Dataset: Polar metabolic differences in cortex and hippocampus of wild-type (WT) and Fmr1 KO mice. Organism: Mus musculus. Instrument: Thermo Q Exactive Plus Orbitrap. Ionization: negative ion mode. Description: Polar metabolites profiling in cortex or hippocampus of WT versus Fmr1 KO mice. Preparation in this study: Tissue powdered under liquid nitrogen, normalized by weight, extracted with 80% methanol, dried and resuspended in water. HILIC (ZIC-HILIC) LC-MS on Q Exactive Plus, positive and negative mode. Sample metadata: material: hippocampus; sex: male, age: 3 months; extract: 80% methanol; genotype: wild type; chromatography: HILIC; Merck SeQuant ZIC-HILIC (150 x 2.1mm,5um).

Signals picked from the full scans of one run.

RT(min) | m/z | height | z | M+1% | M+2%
1.68 | 94.979 | 1.2e6 | - | - | -
1.68 | 917.555 | 4.7e5 | 2 | 92 | -
1.68 | 269.212 | 4.7e5 | 1 | 19 | -
1.68 | 925.978 | 4.4e5 | 2 | 82 | -
1.68 | 524.299 | 4.4e5 | - | - | -
1.68 | 271.228 | 3.7e5 | 1 | 18 | -
1.71 | 101.942 | 1.2e6 | - | - | -
1.71 | 101.998 | 1.1e6 | - | - | -
1.71 | 904.467 | 4.9e5 | - | - | -
1.71 | 599.321 | 3.5e6 | - | - | -
1.71 | 228.205 | 3.6e5 | - | - | -
1.73 | 199.170 | 1.2e7 | 1 | 13 | -
1.73 | 213.185 | 6.4e5 | - | - | -
1.73 | 252.073 | 3.9e5 | 1 | 13 | 10
1.74 | 619.289 | 3.2e6 | 1 | 32 | -
1.74 | 571.289 | 8.7e5 | 1 | 26 | 7
1.76 | 185.154 | 1.4e6 | 1 | 11 | -
1.76 | 568.268 | 1.1e6 | 1 | 35 | 7
1.76 | 597.305 | 5.3e5 | - | - | -
1.78 | 269.139 | 6.9e5 | 1 | 21 | -
1.80 | 171.138 | 2.1e6 | 1 | 12 | -
1.80 | 211.133 | 7.7e5 | 1 | 17 | -
1.80 | 351.218 | 6.2e5 | - | - | -
1.80 | 209.154 | 6.1e5 | 1 | 15 | -
1.83 | 253.144 | 7.7e5 | 1 | 17 | -
1.83 | 721.681 | 4.2e5 | 3 | 98 | -
1.83 | 556.326 | 5.6e5 | 1 | 33 | -
1.85 | 157.122 | 3.6e7 | 1 | 10 | 1
1.85 | 731.697 | 1.1e6 | 3 | 120 | -
1.88 | 722.353 | 6.6e6 | 3 | 106 | -
1.88 | 249.113 | 8.7e5 | 1 | 15 | -
1.88 | 83.024 | 7.6e5 | - | - | -
1.95 | 106.040 | 2.7e6 | - | - | -
1.95 | 143.107 | 2.6e6 | 1 | 9 | -
1.95 | 107.035 | 9.5e5 | - | - | -
1.95 | 89.023 | 8.6e5 | - | - | -
1.95 | 132.056 | 6.2e5 | - | - | -
1.95 | 353.233 | 3.8e5 | 1 | 24 | -
1.97 | 163.075 | 3.4e6 | 1 | 10 | -
1.97 | 102.000 | 8.7e5 | - | - | -
1.99 | 242.176 | 2.9e6 | 1 | 14 | -
2.02 | 635.542 | 4.5e5 | 2 | 39 | -
2.04 | 707.678 | 7.6e6 | 3 | 108 | -
2.04 | 78.744 | 5.0e6 | 1 | 12 | -
2.04 | 624.788 | 3.0e6 | 2 | 88 | -
2.04 | 129.091 | 1.6e6 | - | - | -
2.04 | 78.743 | 1.4e6 | 1 | 10 | -
2.04 | 93.033 | 1.4e6 | - | - | -
2.04 | 699.005 | 1.0e6 | 3 | 114 | -
2.04 | 632.047 | 9.2e5 | 1 | 6 | -
2.04 | 717.021 | 7.7e5 | 3 | 139 | -
2.04 | 833.388 | 7.5e5 | 3 | 148 | -
2.04 | 254.698 | 7.3e5 | - | - | -
2.04 | 631.796 | 7.0e5 | 2 | 97 | -
2.04 | 369.229 | 3.6e5 | 1 | 23 | -
2.05 | 625.039 | 3.6e6 | 2 | 38 | -
2.07 | 708.349 | 9.2e7 | 3 | 104 | -
2.07 | 717.692 | 1.2e7 | 3 | 105 | -
2.07 | 614.537 | 8.5e6 | 2 | 38 | -
2.07 | 614.286 | 8.3e6 | 2 | 86 | -
2.07 | 78.707 | 4.8e6 | - | - | -
2.07 | 78.781 | 3.2e6 | - | - | -
2.07 | 285.126 | 2.6e6 | 1 | 14 | -
2.07 | 819.385 | 2.5e6 | 3 | 117 | -
2.07 | 115.075 | 1.6e6 | - | - | -
2.07 | 78.705 | 1.4e6 | - | - | -
2.07 | 603.532 | 1.0e6 | - | - | -
2.07 | 165.055 | 1.0e6 | - | - | -
2.07 | 78.780 | 9.1e5 | - | - | -
2.07 | 290.088 | 7.5e5 | 1 | 10 | -
2.07 | 614.033 | 7.4e5 | - | - | -
2.07 | 613.782 | 7.1e5 | - | - | -
2.07 | 225.149 | 6.9e5 | 2 | 15 | -
2.07 | 603.280 | 6.8e5 | - | - | -
2.07 | 713.681 | 6.5e5 | 3 | 117 | -
2.07 | 79.782 | 6.5e5 | - | - | -
2.07 | 708.619 | 6.4e5 | 3 | 74 | -
2.07 | 171.102 | 6.3e5 | - | - | -
2.07 | 727.036 | 6.0e5 | 3 | 112 | -
2.07 | 581.184 | 5.6e5 | 1 | 32 | -
2.07 | 708.748 | 5.5e5 | 3 | 79 | -
2.07 | 820.722 | 5.3e5 | - | - | -
2.07 | 218.141 | 5.1e5 | - | - | -
2.07 | 828.728 | 4.8e5 | 3 | 141 | -
2.07 | 708.735 | 4.5e5 | - | - | -
2.07 | 549.447 | 4.4e5 | 1 | 13 | -
2.07 | 558.250 | 4.3e5 | - | - | -
2.07 | 708.632 | 4.2e5 | - | - | -
2.07 | 687.311 | 4.2e5 | - | - | -
2.07 | 79.819 | 4.1e5 | - | - | -
2.07 | 157.086 | 3.7e5 | - | - | -
2.07 | 604.035 | 1.4e7 | 2 | 38 | -
2.07 | 603.784 | 1.2e7 | 2 | 83 | -
2.07 | 611.042 | 1.9e6 | 2 | 41 | -
2.07 | 621.544 | 1.6e6 | 2 | 48 | -
2.07 | 621.294 | 1.5e6 | 2 | 76 | -
2.07 | 610.791 | 1.5e6 | 2 | 95 | -
2.07 | 451.307 | 5.2e5 | 1 | 29 | -
2.07 | 549.647 | 5.1e5 | - | - | -
2.09 | 805.381 | 3.9e6 | 3 | 112 | -
2.09 | 479.301 | 9.9e5 | 1 | 29 | 5
2.09 | 207.011 | 6.9e5 | - | - | -
2.09 | 549.848 | 5.1e5 | - | - | -
2.09 | 814.725 | 4.7e5 | 3 | 133 | -
2.09 | 214.144 | 4.6e5 | - | - | -
2.09 | 236.092 | 4.1e5 | - | - | -
2.16 | 107.035 | 8.3e5 | - | - | -
2.16 | 132.056 | 5.3e5 | - | - | -
2.24 | 143.107 | 3.8e5 | - | - | -
2.33 | 213.963 | 5.3e5 | 1 | 8 | 9
2.33 | 134.006 | 3.8e5 | 1 | 7 | -
2.45 | 102.055 | 4.6e5 | - | - | -
2.53 | 166.053 | 7.4e5 | - | - | -
2.65 | 83.024 | 6.7e5 | - | - | -
2.74 | 166.053 | 7.3e5 | - | - | -
2.82 | 106.040 | 3.2e6 | - | - | -
2.82 | 107.035 | 1.0e6 | - | - | -
2.82 | 132.056 | 7.5e5 | - | - | -
2.89 | 166.053 | 7.3e5 | - | - | -
3.01 | 166.053 | 7.9e5 | - | - | -
3.03 | 107.035 | 8.8e5 | - | - | -
3.03 | 132.056 | 6.0e5 | - | - | -
3.06 | 121.040 | 3.5e6 | 1 | 6 | -
3.06 | 121.028 | 7.5e5 | 1 | 9 | -
3.06 | 125.034 | 4.4e5 | 1 | 7 | -
3.13 | 107.035 | 8.6e5 | - | - | -
3.34 | 132.056 | 5.5e5 | - | - | -
3.56 | 166.053 | 7.9e5 | - | - | -
3.59 | 107.035 | 1.5e6 | 1 | 4 | -
3.59 | 132.056 | 9.0e5 | - | - | -
3.59 | 109.039 | 7.1e5 | 1 | 6 | -
3.59 | 83.024 | 6.6e5 | - | - | -
3.59 | 145.051 | 6.2e5 | - | - | -
3.59 | 91.029 | 4.4e5 | - | - | -
3.59 | 121.051 | 3.9e5 | - | - | -
3.59 | 131.035 | 3.9e5 | - | - | -
3.59 | 120.055 | 3.8e5 | - | - | -
3.76 | 111.019 | 5.9e5 | - | - | -
3.80 | 133.991 | 1.3e6 | - | - | -
3.80 | 107.035 | 8.1e5 | - | - | -
3.80 | 121.039 | 4.2e5 | - | - | -
3.85 | 83.024 | 4.7e5 | - | - | -
3.97 | 111.019 | 9.6e5 | 1 | 4 | -
3.97 | 121.039 | 4.4e5 | - | - | -
4.09 | 107.035 | 9.9e5 | 1 | 6 | -
4.09 | 132.056 | 5.5e5 | - | - | -
4.09 | 83.024 | 4.9e5 | - | - | -
4.09 | 109.039 | 4.7e5 | 1 | 7 | -
4.09 | 288.071 | 4.3e5 | 1 | 12 | -
4.09 | 135.043 | 4.0e5 | 1 | 7 | -
4.09 | 266.089 | 3.9e5 | - | - | -
4.14 | 134.046 | 2.0e7 | 1 | 6 | -
4.14 | 541.172 | 1.7e6 | 1 | 23 | 4
4.14 | 533.187 | 7.0e5 | 1 | 24 | 5
4.14 | 540.176 | 4.0e5 | - | - | -
4.19 | 220.101 | 1.0e6 | - | - | -
4.21 | 132.056 | 6.1e5 | - | - | -
4.22 | 604.035 | 4.5e5 | 2 | 37 | -
4.24 | 603.784 | 3.8e5 | 2 | 85 | -
4.28 | 107.035 | 1.2e6 | - | - | -
4.38 | 135.049 | 4.7e5 | - | - | -
4.43 | 87.007 | 4.3e5 | - | - | -
4.48 | 166.053 | 8.4e5 | - | - | -
4.52 | 218.103 | 6.4e6 | 1 | 10 | -
4.60 | 110.974 | 1.1e6 | - | - | -
4.64 | 306.058 | 6.5e5 | 1 | 10 | -
4.64 | 121.040 | 3.7e5 | - | - | -
4.69 | 166.053 | 7.8e5 | - | - | -
4.70 | 462.173 | 4.7e5 | - | - | -
4.72 | 106.040 | 1.8e6 | - | - | -
4.72 | 112.050 | 4.4e5 | - | - | -
4.72 | 132.056 | 4.3e5 | 1 | 5 | -
4.74 | 107.035 | 6.7e5 | - | - | -
4.79 | 76.969 | 4.4e5 | - | - | -
4.81 | 166.017 | 7.9e6 | 1 | 4 | 5
4.82 | 408.141 | 3.6e5 | 1 | 20 | -
4.84 | 164.071 | 3.0e6 | 1 | 10 | -
4.86 | 89.023 | 2.1e6 | - | - | -
4.86 | 306.058 | 1.0e6 | 1 | 7 | 2
4.88 | 410.088 | 3.8e5 | 1 | 17 | -
4.89 | 243.062 | 2.0e6 | 1 | 11 | 1
4.91 | 111.019 | 8.4e6 | - | - | -
4.91 | 106.040 | 1.4e6 | - | - | -
4.91 | 495.118 | 7.9e5 | 1 | 21 | 4
4.91 | 487.132 | 7.2e5 | 1 | 21 | 4
4.91 | 279.039 | 6.0e5 | 1 | 9 | 30
4.91 | 425.120 | 5.2e5 | 1 | 20 | 4
4.93 | 181.050 | 2.3e6 | 1 | 10 | -
5.01 | 89.023 | 2.2e7 | - | - | -
5.01 | 178.017 | 1.1e7 | 1 | 6 | 5
5.06 | 341.080 | 1.3e6 | 1 | 13 | -
5.08 | 76.969 | 4.3e5 | - | - | -
5.13 | 89.023 | 5.2e7 | - | - | -
5.13 | 102.055 | 6.5e5 | 1 | 4 | -
5.17 | 160.060 | 4.5e5 | - | - | -
5.20 | 94.979 | 1.3e6 | - | - | -
5.22 | 89.023 | 8.2e7 | - | - | -
5.22 | 135.030 | 9.5e6 | 1 | 6 | -
5.22 | 189.057 | 1.8e6 | 1 | 7 | -
5.22 | 157.012 | 6.1e5 | 1 | 6 | -
